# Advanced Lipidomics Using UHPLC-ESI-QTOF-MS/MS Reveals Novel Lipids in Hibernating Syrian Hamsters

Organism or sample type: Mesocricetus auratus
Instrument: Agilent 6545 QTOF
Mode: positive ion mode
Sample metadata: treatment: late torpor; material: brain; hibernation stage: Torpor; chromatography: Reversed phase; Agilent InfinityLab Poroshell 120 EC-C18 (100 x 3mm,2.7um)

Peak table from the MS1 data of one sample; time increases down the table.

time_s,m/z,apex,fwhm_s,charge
751,439.414,1.2e3,5,-
751,627.602,1.2e3,8,-
751,649.517,1.2e3,17,-
751,1502.005,1.1e3,7,1
751,854.735,8.6e2,11,-
751,909.788,6.8e2,10,-
752,669.618,4.4e3,9,1
752,684.614,2.1e3,8,-
752,1109.374,1.8e3,5,-
752,628.589,1.8e3,6,1
752,971.751,1.0e3,16,1
752,683.597,7.6e2,4,-
752,801.661,7.0e2,6,-
753,732.617,5.2e3,5,1
753,737.570,3.2e3,4,-
753,837.729,3.1e3,28,-
753,830.697,2.1e3,8,1
753,856.710,1.9e3,12,1
753,753.547,1.7e3,5,-
753,1451.991,1.6e3,4,1
753,760.864,8.3e2,7,-
753,788.615,8.3e2,65,-
753,469.316,7.7e2,11,-
753,1495.955,7.1e2,4,-
753,737.677,6.6e2,10,-
754,867.766,1.6e3,9,-
754,1473.974,1.4e3,5,-
754,625.519,1.3e3,9,-
754,1499.989,1.2e3,5,-
754,921.864,9.8e2,14,-
754,680.665,8.3e2,13,-
754,751.657,7.1e2,14,-
754,776.572,6.9e2,37,-
755,851.745,3.7e3,28,-
755,575.501,1.5e3,7,-
755,1478.007,1.3e3,11,1
755,985.767,1.2e3,15,-
755,920.862,9.7e2,8,-
755,845.611,7.4e2,17,-
756,855.705,2.5e3,15,-
